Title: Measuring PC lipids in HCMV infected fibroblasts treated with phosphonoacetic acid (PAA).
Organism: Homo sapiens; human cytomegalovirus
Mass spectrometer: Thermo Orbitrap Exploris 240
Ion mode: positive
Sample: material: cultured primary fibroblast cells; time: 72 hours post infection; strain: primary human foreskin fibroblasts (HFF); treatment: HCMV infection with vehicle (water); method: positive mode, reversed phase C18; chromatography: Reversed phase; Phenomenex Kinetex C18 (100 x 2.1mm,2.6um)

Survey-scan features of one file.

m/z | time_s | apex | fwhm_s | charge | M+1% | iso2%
818.7749 | 783 | 5.9e5 | 6 | 1 | 59 | 21
753.6519 | 783 | 4.5e5 | 6 | - | - | -
754.6551 | 783 | 3.6e5 | 5 | - | - | -
769.6263 | 783 | 1.5e5 | 4 | - | - | -
1066.9729 | 783 | 7.7e4 | 12 | - | - | -
685.4354 | 783 | 7.6e4 | 7 | - | - | -
1024.9258 | 783 | 7.0e4 | 9 | 1 | 91 | -
544.1376 | 783 | 6.9e4 | 23 | - | - | -
207.1856 | 783 | 6.4e4 | 31 | - | - | -
443.2191 | 783 | 6.2e4 | 5 | - | - | -
497.3813 | 784 | 7.1e4 | 15 | - | - | -
982.8796 | 785 | 2.1e5 | 8 | 1 | 75 | -
211.1935 | 785 | 7.7e4 | 9 | - | - | -
556.4414 | 785 | 7.4e4 | 14 | - | - | -
790.5586 | 785 | 6.9e4 | 10 | - | - | -
736.6961 | 786 | 1.1e5 | 5 | - | - | -
687.2017 | 786 | 1.0e5 | 6 | - | - | -
626.2818 | 786 | 8.9e4 | 34 | - | - | -
467.3825 | 786 | 6.8e4 | 21 | - | - | -
733.4514 | 786 | 6.5e4 | 9 | - | - | -
1016.9574 | 787 | 5.9e5 | 8 | 1 | 62 | 26
974.9108 | 787 | 4.9e5 | 8 | 1 | 67 | -
988.9268 | 787 | 3.4e5 | 7 | 1 | 84 | -
937.8191 | 787 | 1.6e5 | 6 | 1 | 71 | -
240.2323 | 787 | 7.0e4 | 42 | - | - | -
262.1517 | 787 | 6.0e4 | 9 | - | - | -
1002.9415 | 788 | 3.9e5 | 8 | 1 | 66 | 31
880.8685 | 788 | 1.3e5 | 4 | - | - | -
705.4207 | 788 | 8.3e4 | 38 | - | - | -
520.4358 | 788 | 8.1e4 | 13 | - | - | -
530.4200 | 788 | 7.0e4 | 12 | - | - | -
512.4153 | 788 | 6.0e4 | 10 | - | - | -
816.7590 | 789 | 5.9e5 | 7 | 1 | 70 | -
958.8790 | 789 | 5.7e5 | 9 | 1 | 61 | 32
858.8063 | 789 | 4.9e5 | 6 | 1 | 73 | -
830.7749 | 789 | 3.3e5 | 6 | 1 | 57 | -
1042.9731 | 789 | 2.6e5 | 8 | 1 | 85 | 35
844.7902 | 789 | 2.5e5 | 6 | 1 | 73 | -
779.6673 | 789 | 2.5e5 | 6 | 1 | 68 | -
1028.9574 | 789 | 1.6e5 | 9 | 1 | 87 | -
